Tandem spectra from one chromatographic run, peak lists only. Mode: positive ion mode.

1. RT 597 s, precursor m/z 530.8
91.0 15
148.0 2
157.0 2
159.0 23
160.0 3
187.0 2
227.0 100
228.0 8
231.0 2
294.9 6
362.8 2
362.9 8
363.1 2
392.9 3
403.1 4
420.8 2
486.0 3
530.8 2

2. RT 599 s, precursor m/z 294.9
88.1 3
91.0 100
92.0 3
119.0 3
159.0 81
160.0 7
177.0 2
199.6 3
226.9 4
227.0 89
228.0 5
235.1 3
237.1 2
262.1 3
293.2 2
295.1 4

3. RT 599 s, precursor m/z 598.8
91.0 28
159.0 60
226.9 7
227.0 100
228.0 11
294.9 29
295.9 10
298.9 8
331.9 8
362.9 42
364.9 8
394.9 12
430.9 10
463.2 7
521.3 7
530.9 11
552.6 7
596.4 7

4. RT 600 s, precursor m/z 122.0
89.0 17
104.0 15
109.5 9
121.9 10
122.0 100
122.1 22
122.1 9

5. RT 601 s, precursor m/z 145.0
121.9 1
122.0 100
123.0 2
124.0 4
132.0 10
133.0 1
145.0 29

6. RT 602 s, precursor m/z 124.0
83.1 3
87.1 1
89.7 1
106.9 2
107.1 1
124.0 6
124.0 2
124.1 100

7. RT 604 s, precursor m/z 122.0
83.1 5
107.1 6
122.0 100
122.1 13
122.1 7

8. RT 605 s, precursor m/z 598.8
133.0 4
133.0 4
159.0 18
227.0 100
257.0 5
259.9 4
264.0 5
294.9 10
313.3 5
336.9 5
347.9 5
360.1 5
362.9 36
392.9 8
394.9 6
430.9 14
431.9 4
530.0 5

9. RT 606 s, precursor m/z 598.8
91.0 19
159.0 40
168.0 7
184.9 6
203.0 6
226.9 6
227.0 100
294.9 7
304.0 6
323.0 8
337.6 6
362.9 9
362.9 36
430.9 15
432.9 6
513.9 6
535.0 6
556.1 6

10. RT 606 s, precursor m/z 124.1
83.1 1
97.1 1
99.1 2
124.0 7
124.0 1
124.1 100

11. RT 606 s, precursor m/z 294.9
91.0 100
92.0 2
92.2 2
159.0 57
160.0 2
170.0 2
227.0 66
228.0 2
229.0 3
233.0 2
293.0 2
293.2 4
295.1 2

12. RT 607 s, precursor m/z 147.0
96.7 1
120.0 1
122.9 1
123.0 2
123.1 2
123.8 1
124.0 100
124.0 1
125.0 1
126.0 1
134.0 12
135.1 1
145.0 1
147.0 23
147.1 3

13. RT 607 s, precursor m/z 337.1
85.1 5
133.0 6
135.0 9
155.0 4
204.1 5
269.0 13
273.8 4
285.3 5
324.9 5
335.2 4
335.3 6
337.0 4
337.1 10
337.1 100

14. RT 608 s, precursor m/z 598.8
91.0 11
159.0 25
201.0 5
227.0 100
229.0 4
238.9 3
257.0 3
294.9 9
294.9 10
362.9 3
362.9 32
363.9 5
364.7 3
394.9 3
405.1 3
430.8 4
430.9 11
464.9 3

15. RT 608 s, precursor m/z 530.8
91.0 19
92.0 3
148.0 3
153.5 3
159.0 24
166.7 2
190.2 2
216.9 3
226.9 5
227.0 100
236.0 2
269.9 2
327.3 4
341.0 3
362.9 6
395.1 3
404.9 3
461.0 3

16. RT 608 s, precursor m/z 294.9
91.0 100
93.0 3
116.0 2
158.9 2
159.0 92
226.8 5
227.0 52
228.0 8
237.1 2
253.1 4
295.0 3
295.2 4

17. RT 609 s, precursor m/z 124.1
82.1 1
83.1 1
95.9 1
107.1 1
124.0 4
124.1 100

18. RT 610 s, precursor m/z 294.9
91.0 100
92.0 4
154.1 4
159.0 91
159.0 3
160.0 9
161.0 3
161.2 2
169.0 2
226.1 2
226.9 3
227.0 56
228.0 3
255.0 2
295.1 2
295.3 4

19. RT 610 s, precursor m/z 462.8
91.0 64
119.0 3
121.0 5
133.6 3
159.0 49
163.1 3
189.1 4
191.0 3
221.0 4
223.0 4
227.0 100
228.0 3
266.7 4
284.0 3
294.9 3
350.9 5
395.2 4
461.3 3

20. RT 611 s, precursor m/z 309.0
87.1 6
141.0 9
156.1 7
159.0 7
173.0 7
182.4 10
185.9 6
195.1 6
223.1 6
227.0 6
238.9 7
242.1 6
268.0 7
307.1 11
309.1 100
309.2 9
309.3 8
309.3 11

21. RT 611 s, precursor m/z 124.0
82.1 1
83.1 2
84.1 2
107.1 1
124.0 7
124.1 1
124.1 100

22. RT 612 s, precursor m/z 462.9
91.0 46
109.0 4
159.0 70
159.3 4
190.9 9
201.0 4
227.0 100
228.0 8
257.0 6
259.0 5
259.0 4
269.0 8
274.0 5
309.0 4
326.9 5
397.0 4
416.0 4
461.2 5

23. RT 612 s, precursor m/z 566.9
91.0 8
92.0 5
159.0 46
170.0 4
201.0 5
227.0 100
228.0 5
282.3 4
294.9 19
304.0 5
362.9 77
364.9 4
430.9 45
431.9 9
501.0 5
533.6 4
563.4 4
566.6 4

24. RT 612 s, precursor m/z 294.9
91.0 100
158.9 6
159.0 96
160.0 4
161.0 2
182.9 2
196.1 3
197.5 2
226.9 4
227.0 63
228.0 2
229.0 3
255.3 2
293.1 4
295.1 3
295.2 3
295.3 2

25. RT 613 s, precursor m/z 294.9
91.0 100
117.5 2
130.6 1
159.0 86
159.9 2
170.1 1
177.1 2
182.9 2
225.0 2
227.0 50
253.1 4
281.1 2
293.2 1
295.1 2

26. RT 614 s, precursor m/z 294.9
91.0 4
91.0 100
91.0 3
92.0 3
115.2 2
158.9 2
159.0 98
159.1 3
179.1 3
188.0 2
225.0 3
227.0 75
228.0 5
229.0 3
245.0 3
252.3 2
295.1 2
295.2 5

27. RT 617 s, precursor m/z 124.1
83.1 2
106.0 1
107.1 2
124.0 5
124.1 100

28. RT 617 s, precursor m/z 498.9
91.0 34
153.0 2
159.0 36
184.9 4
197.0 2
197.1 2
227.0 100
227.9 3
228.0 6
231.2 3
294.9 8
362.9 11
389.2 2
429.0 2
430.9 4
443.3 2
497.3 2
499.2 2

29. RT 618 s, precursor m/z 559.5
91.0 20
123.0 6
159.0 10
163.1 5
164.0 7
216.9 14
223.0 9
227.0 38
241.0 5
287.0 5
320.9 5
352.9 7
353.9 5
515.3 8
524.5 5
559.3 5
559.4 24
559.5 100

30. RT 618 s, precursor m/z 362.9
91.0 99
109.0 2
159.0 79
160.0 2
161.0 2
221.1 2
226.4 2
227.0 100
227.0 2
228.0 3
229.0 2
229.0 2
293.0 2
294.9 2
305.0 3
322.9 2
361.2 3
361.2 2

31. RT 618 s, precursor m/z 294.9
91.0 100
131.0 2
158.5 3
159.0 82
160.0 4
161.0 2
163.1 2
210.1 2
226.9 2
227.0 49
228.0 3
229.0 2
250.1 2
254.3 2
271.1 2
293.2 2
295.0 2
295.2 3

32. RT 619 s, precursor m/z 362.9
91.0 81
92.0 4
108.3 2
109.1 3
159.0 77
163.0 7
183.8 2
184.9 2
227.0 100
227.0 3
228.0 3
228.9 2
278.3 2
292.9 3
323.2 2
324.0 2
361.2 3
363.0 2

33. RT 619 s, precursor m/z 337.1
91.0 8
133.0 11
135.0 12
184.1 7
249.1 5
267.0 6
279.1 5
304.3 5
335.2 7
335.2 9
337.1 100
337.2 5

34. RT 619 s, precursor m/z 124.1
83.1 1
107.1 2
122.1 1
124.0 8
124.0 1
124.1 2
124.1 100
124.1 1
124.4 1

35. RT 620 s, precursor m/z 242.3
85.1 3
91.0 3
108.0 14
131.0 6
177.0 4
185.1 3
198.2 4
203.0 5
223.2 3
242.3 100

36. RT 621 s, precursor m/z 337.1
83.0 5
133.0 5
135.0 5
135.1 8
165.1 5
169.0 6
203.0 8
227.0 19
268.2 5
271.0 6
285.0 6
288.0 6
335.2 5
335.2 11
337.0 9
337.0 5
337.1 100
337.2 13

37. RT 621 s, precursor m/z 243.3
85.1 19
85.1 74
91.0 34
99.1 14
108.0 53
135.1 11
162.0 12
191.2 17
200.1 18
201.0 16
220.9 21
226.2 13
240.3 24
243.0 15
243.1 14
243.1 22
243.2 22
243.3 100

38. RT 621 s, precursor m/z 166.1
90.2 13
107.1 6
124.1 79
166.1 100

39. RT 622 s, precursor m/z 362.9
91.0 69
109.0 3
113.1 3
136.4 4
141.0 2
158.9 6
159.0 65
205.1 2
226.9 2
227.0 100
227.0 2
228.0 3
237.2 2
249.0 2
361.1 3
361.2 2
361.2 3
363.2 2

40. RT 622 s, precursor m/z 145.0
101.0 1
104.0 2
118.0 2
122.0 100
123.0 3
124.0 2
132.0 13
145.0 23
145.1 2

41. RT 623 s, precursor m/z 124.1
83.1 1
84.6 2
96.1 1
97.5 2
107.1 1
123.9 1
124.0 11
124.0 2
124.1 4
124.1 100

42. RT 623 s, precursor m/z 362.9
90.8 2
91.0 97
142.6 3
158.9 6
159.0 90
161.1 2
177.0 4
209.0 3
227.0 100
227.0 2
228.0 5
234.9 2
297.0 3
361.0 3
361.2 3
363.0 3
363.1 3
363.2 4

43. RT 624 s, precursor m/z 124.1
83.1 2
113.4 1
124.0 7
124.0 1
124.1 100
124.1 1

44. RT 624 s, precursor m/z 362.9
91.0 92
93.0 3
158.9 3
159.0 64
177.0 3
206.0 2
208.2 2
214.9 2
227.0 100
227.9 3
243.1 3
297.0 3
297.0 2
361.1 3
361.2 6

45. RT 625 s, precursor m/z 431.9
91.0 23
92.0 2
158.9 2
159.0 30
161.0 2
226.9 5
227.0 100
227.0 2
228.0 4
229.0 2
290.2 2
294.9 3
296.1 2
351.0 2
362.9 5
365.0 2
366.0 2
429.3 2

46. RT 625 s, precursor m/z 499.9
91.0 17
92.0 2
159.0 26
163.0 2
225.0 2
227.0 100
287.0 3
294.9 3
301.2 2
318.8 2
362.9 13
363.1 3
364.9 3
365.0 2
397.3 2
430.9 3
455.9 2
460.9 2

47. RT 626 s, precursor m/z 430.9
91.0 32
109.0 1
134.0 2
158.9 2
159.0 36
184.9 3
227.0 100
228.0 8
229.7 1
252.9 2
255.1 2
293.9 2
294.9 4
367.2 2
384.0 2
428.2 3
429.3 5
431.0 2

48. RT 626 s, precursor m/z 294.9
91.0 3
91.0 100
123.0 2
158.9 3
159.0 77
160.0 5
162.9 4
175.1 3
205.1 3
226.9 2
226.9 2
227.0 66
227.9 3
252.1 2
254.1 2
255.0 2
270.2 2
291.0 2

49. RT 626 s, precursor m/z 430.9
91.0 25
107.0 2
159.0 27
160.0 1
162.1 2
200.0 2
226.9 2
227.0 100
227.0 1
228.0 4
229.0 1
229.0 1
285.0 1
294.9 4
296.0 1
362.9 1
429.3 2
429.3 2

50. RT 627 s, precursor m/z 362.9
91.0 72
109.1 2
141.0 3
159.0 82
159.7 3
160.0 2
179.1 2
182.9 3
211.0 2
221.9 2
227.0 100
228.0 4
236.0 2
295.0 3
311.0 2
324.4 2
341.0 3
361.1 4

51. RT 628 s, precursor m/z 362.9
91.0 100
109.0 4
158.9 2
159.0 58
160.0 2
183.0 2
217.1 2
225.6 2
226.7 2
227.0 75
228.0 6
281.0 2
293.0 2
323.0 2
361.1 6
363.1 4
363.2 3
363.2 2

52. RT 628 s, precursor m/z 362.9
91.0 60
92.0 2
93.1 1
158.0 1
159.0 69
159.2 1
160.0 2
171.0 1
177.0 1
220.4 1
227.0 100
228.0 4
319.0 1
361.1 2
363.0 1
363.3 1

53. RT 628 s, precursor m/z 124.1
82.9 1
83.1 3
84.1 1
88.4 1
124.0 4
124.1 100
124.2 1

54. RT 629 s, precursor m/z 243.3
85.1 48
86.1 20
107.0 32
107.1 15
108.0 88
134.0 15
140.1 19
180.0 12
216.2 10
243.1 16
243.2 10
243.3 100

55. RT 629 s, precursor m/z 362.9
85.1 2
91.0 2
91.0 68
107.0 2
159.0 72
160.0 3
226.5 2
226.9 3
227.0 100
228.0 4
246.9 2
249.0 2
306.2 2
321.1 2
340.0 2
361.2 2
363.0 2
363.3 2

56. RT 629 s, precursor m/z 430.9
91.0 36
157.0 2
159.0 32
160.0 2
161.0 2
220.9 2
226.8 2
226.9 6
227.0 100
228.0 4
229.0 5
250.0 2
294.9 2
362.9 5
363.0 2
428.3 2
429.3 5
431.3 2

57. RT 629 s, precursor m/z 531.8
88.0 3
91.0 17
159.0 22
177.0 3
193.0 2
196.0 5
215.1 2
227.0 100
228.0 7
229.0 3
229.7 3
294.9 5
350.8 3
395.0 3
438.9 3
529.4 4
529.5 3
531.6 4

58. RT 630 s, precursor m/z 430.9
91.0 13
130.0 1
158.9 1
159.0 14
200.9 1
226.9 1
227.0 100
228.0 3
229.0 2
294.9 2
362.9 3
429.2 1

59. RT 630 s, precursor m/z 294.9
91.0 100
91.1 1
92.0 2
123.0 2
151.2 2
159.0 68
160.0 7
189.0 2
197.1 2
221.1 3
225.6 2
227.0 51
227.1 1
227.7 2
245.1 2
251.2 3
293.1 2
293.2 4

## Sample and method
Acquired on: impact
Method: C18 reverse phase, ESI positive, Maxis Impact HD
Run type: blank
Data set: Malawi Legume Study
Accession: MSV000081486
